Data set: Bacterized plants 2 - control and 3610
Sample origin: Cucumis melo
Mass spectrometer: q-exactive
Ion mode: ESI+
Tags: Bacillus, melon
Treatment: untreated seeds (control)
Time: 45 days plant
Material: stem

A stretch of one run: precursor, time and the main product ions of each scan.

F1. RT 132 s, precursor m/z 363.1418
- MZ=102.0912, y=17
- MZ=363.1420, y=100

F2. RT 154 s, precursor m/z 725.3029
- MZ=152.0708, y=19
- MZ=166.0864, y=15
- MZ=172.0396, y=14
- MZ=182.0812, y=27
- MZ=194.0812, y=100
- MZ=204.0657, y=98
- MZ=212.0918, y=92
- MZ=301.1176, y=14
- MZ=325.1174, y=14
- MZ=357.1451, y=13

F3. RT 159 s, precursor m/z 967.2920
- MZ=145.0285, y=36
- MZ=177.0546, y=100
- MZ=201.0547, y=8
- MZ=283.0596, y=24
- MZ=313.0701, y=39
- MZ=337.0708, y=19
- MZ=367.0797, y=10
- MZ=397.0907, y=9
- MZ=415.1002, y=11
- MZ=433.1130, y=10

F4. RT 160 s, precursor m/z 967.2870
- MZ=145.0285, y=34
- MZ=177.0547, y=100
- MZ=201.0546, y=4
- MZ=283.0591, y=20
- MZ=313.0699, y=38
- MZ=337.0712, y=21
- MZ=367.0827, y=7
- MZ=379.0825, y=4
- MZ=415.1027, y=5
- MZ=433.1118, y=10

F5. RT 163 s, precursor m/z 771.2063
- MZ=145.0283, y=22
- MZ=177.0546, y=100
- MZ=283.0598, y=16
- MZ=313.0706, y=38
- MZ=321.0962, y=6
- MZ=337.0705, y=17
- MZ=367.0815, y=9
- MZ=379.0811, y=8
- MZ=415.1014, y=8
- MZ=433.1131, y=11

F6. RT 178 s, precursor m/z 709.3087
- MZ=204.0658, y=17
- MZ=335.1026, y=8
- MZ=339.0976, y=15
- MZ=339.1349, y=28
- MZ=355.1287, y=18
- MZ=367.1290, y=44
- MZ=488.1818, y=13
- MZ=492.2143, y=8
- MZ=520.2078, y=100
- MZ=552.2341, y=31

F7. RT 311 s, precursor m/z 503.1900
- MZ=184.9293, y=21
- MZ=202.9404, y=35
- MZ=240.9562, y=56
- MZ=258.9662, y=6
- MZ=331.1360, y=4
- MZ=333.1519, y=20
- MZ=335.1671, y=100
- MZ=429.1481, y=15
- MZ=485.1755, y=5
- MZ=503.1852, y=82

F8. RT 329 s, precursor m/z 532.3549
- MZ=264.0499, y=16
- MZ=319.1094, y=23
- MZ=320.1126, y=42
- MZ=321.1149, y=32
- MZ=375.1727, y=35
- MZ=376.1758, y=77
- MZ=377.1783, y=100
- MZ=432.2377, y=25
- MZ=433.2414, y=62
- MZ=489.3043, y=50

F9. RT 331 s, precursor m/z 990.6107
- MZ=132.9162, y=1
- MZ=204.9577, y=1
- MZ=243.7306, y=1
- MZ=263.0471, y=9
- MZ=319.1093, y=27
- MZ=375.1722, y=100
- MZ=431.2344, y=45
- MZ=487.2973, y=41
- MZ=808.2142, y=1
- MZ=887.5651, y=1

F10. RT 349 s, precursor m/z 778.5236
- MZ=81.0701, y=7
- MZ=111.0438, y=9
- MZ=137.0598, y=46
- MZ=184.0736, y=10
- MZ=231.1748, y=9
- MZ=249.1853, y=7
- MZ=277.1793, y=66
- MZ=295.1914, y=23
- MZ=589.4468, y=100
- MZ=621.4738, y=20

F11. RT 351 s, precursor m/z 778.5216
- MZ=137.0600, y=64
- MZ=147.1163, y=8
- MZ=184.0732, y=25
- MZ=203.1794, y=19
- MZ=231.1741, y=21
- MZ=249.1841, y=10
- MZ=277.1795, y=91
- MZ=295.1909, y=19
- MZ=589.4471, y=100
- MZ=621.4727, y=27

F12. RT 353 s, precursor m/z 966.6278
- MZ=181.0501, y=4
- MZ=191.1084, y=4
- MZ=209.1175, y=35
- MZ=219.1740, y=24
- MZ=237.0889, y=4
- MZ=237.1125, y=100
- MZ=293.1747, y=42
- MZ=312.9249, y=3
- MZ=527.3018, y=4
- MZ=725.8004, y=4

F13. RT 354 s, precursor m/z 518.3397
- MZ=143.1103, y=2
- MZ=263.0466, y=21
- MZ=282.7324, y=2
- MZ=319.1095, y=42
- MZ=370.3994, y=3
- MZ=375.1723, y=100
- MZ=375.2213, y=3
- MZ=431.2350, y=47
- MZ=487.2973, y=29
- MZ=518.3387, y=9

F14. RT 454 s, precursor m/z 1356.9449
- MZ=383.1427, y=17
- MZ=385.0171, y=3
- MZ=439.2036, y=49
- MZ=495.2663, y=100
- MZ=551.3275, y=43
- MZ=607.3920, y=55
- MZ=663.4543, y=69
- MZ=738.9324, y=3
- MZ=1146.8799, y=3
- MZ=1180.7030, y=3

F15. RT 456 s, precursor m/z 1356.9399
- MZ=338.2033, y=4
- MZ=383.1412, y=20
- MZ=439.2033, y=45
- MZ=495.2658, y=100
- MZ=551.3275, y=59
- MZ=607.3904, y=56
- MZ=612.6951, y=5
- MZ=663.4542, y=95
- MZ=694.5009, y=4
- MZ=1192.0670, y=4
